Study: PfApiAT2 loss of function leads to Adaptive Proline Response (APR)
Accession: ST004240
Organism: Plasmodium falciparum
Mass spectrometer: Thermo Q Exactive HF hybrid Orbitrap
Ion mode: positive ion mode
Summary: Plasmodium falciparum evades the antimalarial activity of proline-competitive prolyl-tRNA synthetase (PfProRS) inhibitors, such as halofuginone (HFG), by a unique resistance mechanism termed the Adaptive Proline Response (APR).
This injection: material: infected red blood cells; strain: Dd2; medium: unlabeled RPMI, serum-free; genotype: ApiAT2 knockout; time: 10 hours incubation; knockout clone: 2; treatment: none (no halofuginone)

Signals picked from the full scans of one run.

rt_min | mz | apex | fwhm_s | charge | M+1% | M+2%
3.32 | 186.215 | 2.8e5 | 9 | - | - | -
3.33 | 355.063 | 2.8e6 | 16 | 1 | 19 | -
3.33 | 220.118 | 8.5e5 | 14 | - | - | -
3.33 | 669.135 | 2.8e5 | 6 | - | - | -
3.34 | 245.076 | 8.0e5 | 10 | - | - | -
3.34 | 186.213 | 3.1e5 | 11 | - | - | -
3.34 | 123.081 | 3.0e5 | 16 | - | - | -
3.35 | 74.352 | 4.4e5 | 5 | - | - | -
3.35 | 127.050 | 4.0e5 | 10 | - | - | -
3.36 | 74.096 | 1.7e6 | 8 | - | - | -
3.37 | 108.081 | 1.3e6 | 1 | - | - | -
3.39 | 130.159 | 1.0e6 | 5 | - | - | -
3.39 | 185.115 | 3.0e5 | 1 | - | - | -
3.40 | 108.081 | 1.5e6 | 5 | - | - | -
3.40 | 347.123 | 9.1e5 | 11 | - | - | -
3.40 | 212.164 | 6.7e5 | 23 | - | - | -
3.41 | 170.081 | 3.4e5 | 17 | - | - | -
3.42 | 114.092 | 1.2e6 | 2 | - | - | -
3.44 | 214.079 | 3.0e5 | 15 | - | - | -
3.46 | 74.096 | 1.5e6 | 5 | - | - | -
3.47 | 152.070 | 3.2e5 | 17 | 1 | 20 | -
3.48 | 130.159 | 1.1e6 | 5 | - | - | -
3.49 | 113.035 | 1.3e6 | 6 | - | - | -
3.51 | 686.176 | 3.4e5 | 14 | - | - | -
3.51 | 108.081 | 1.6e6 | 5 | - | - | -
3.51 | 163.133 | 1.4e6 | 30 | - | - | -
3.51 | 144.065 | 5.3e5 | 9 | - | - | -
3.51 | 80.948 | 2.8e5 | 17 | - | - | -
3.51 | 74.096 | 1.4e6 | 5 | - | - | -
3.52 | 208.064 | 8.9e5 | 15 | - | - | -
3.52 | 115.095 | 2.9e5 | 14 | - | - | -
3.53 | 186.213 | 3.5e5 | 11 | - | - | -
3.54 | 685.173 | 8.6e5 | 14 | - | - | -
3.54 | 687.171 | 2.8e5 | 14 | - | - | -
3.55 | 80.049 | 6.7e5 | 2 | - | - | -
3.55 | 339.288 | 2.8e5 | 1 | - | - | -
3.55 | 638.570 | 2.7e5 | 2 | - | - | -
3.56 | 108.081 | 1.7e6 | 6 | - | - | -
3.56 | 123.081 | 3.4e5 | 41 | - | - | -
3.59 | 186.213 | 3.9e5 | 5 | - | - | -
3.60 | 74.096 | 1.5e6 | 3 | - | - | -
3.60 | 274.176 | 3.4e5 | 24 | 1 | 15 | -
3.60 | 144.065 | 4.7e5 | 6 | - | - | -
3.60 | 138.055 | 4.7e5 | 19 | - | - | -
3.61 | 186.230 | 3.8e5 | 12 | - | - | -
3.63 | 124.087 | 2.0e6 | 4 | - | - | -
3.63 | 74.096 | 1.5e6 | 2 | - | - | -
3.64 | 250.987 | 1.6e6 | 57 | - | - | -
3.64 | 186.213 | 4.6e5 | 5 | - | - | -
3.65 | 108.081 | 1.8e6 | 3 | - | - | -
3.67 | 124.087 | 2.8e6 | 3 | - | - | -
3.68 | 74.096 | 1.8e6 | 4 | - | - | -
3.68 | 81.053 | 8.8e5 | 1 | - | - | -
3.68 | 186.213 | 4.5e5 | 8 | - | - | -
3.69 | 124.087 | 2.8e6 | 1 | - | - | -
3.69 | 108.081 | 1.7e6 | 1 | - | - | -
3.69 | 124.039 | 1.5e6 | 2 | - | - | -
3.72 | 186.218 | 1.0e6 | 10 | - | - | -
3.73 | 123.056 | 9.6e5 | 2 | - | - | -
3.74 | 186.232 | 4.0e5 | 3 | - | - | -
3.76 | 100.076 | 3.5e5 | 19 | - | - | -
3.76 | 678.175 | 2.8e6 | 13 | 1 | 44 | 11
3.76 | 123.056 | 2.2e6 | 2 | - | - | -
3.76 | 108.081 | 2.1e6 | 6 | - | - | -
3.76 | 731.179 | 1.7e6 | 14 | 1 | 43 | 37
3.76 | 186.214 | 5.4e5 | 8 | - | - | -
3.76 | 186.230 | 4.3e5 | 6 | - | - | -
3.76 | 125.043 | 3.9e5 | 9 | - | - | -
3.76 | 214.079 | 2.7e5 | 31 | - | - | -
3.78 | 123.056 | 3.1e6 | 1 | - | - | -
3.79 | 187.218 | 2.9e5 | 5 | - | - | -
3.80 | 186.214 | 5.6e5 | 6 | - | - | -
3.81 | 74.096 | 1.8e6 | 9 | - | - | -
3.81 | 339.288 | 2.6e5 | 4 | - | - | -
3.82 | 108.081 | 2.2e6 | 3 | - | - | -
3.83 | 714.152 | 4.4e5 | 12 | - | - | -
3.86 | 74.096 | 1.3e6 | 2 | - | - | -
3.86 | 170.081 | 8.2e5 | 14 | - | - | -
3.86 | 113.035 | 3.8e5 | 9 | - | - | -
3.87 | 187.218 | 3.5e5 | 4 | - | - | -
3.88 | 214.081 | 2.9e5 | 8 | - | - | -
3.90 | 80.049 | 1.8e6 | 2 | - | - | -
3.90 | 187.218 | 4.1e5 | 2 | - | - | -
3.90 | 89.060 | 3.1e5 | 7 | - | - | -
3.91 | 80.948 | 3.9e5 | 21 | - | - | -
3.92 | 347.123 | 3.0e5 | 20 | - | - | -
3.93 | 108.081 | 2.5e6 | 7 | - | - | -
3.94 | 123.056 | 2.5e6 | 1 | - | - | -
3.94 | 151.096 | 1.8e6 | 15 | 1 | 9 | -
3.94 | 74.096 | 1.8e6 | 15 | - | - | -
3.94 | 80.049 | 1.3e6 | 3 | - | - | -
3.94 | 186.213 | 7.1e5 | 11 | - | - | -
3.94 | 124.039 | 6.5e5 | 2 | - | - | -
3.94 | 83.060 | 3.2e5 | 19 | - | - | -
3.94 | 265.003 | 5.9e5 | 58 | - | - | -
3.94 | 89.060 | 3.5e5 | 1 | - | - | -
3.94 | 187.218 | 3.3e5 | 2 | - | - | -
3.95 | 173.078 | 2.8e5 | 13 | - | - | -
3.96 | 187.218 | 3.6e5 | 1 | - | - | -
3.97 | 123.056 | 1.6e6 | 2 | - | - | -
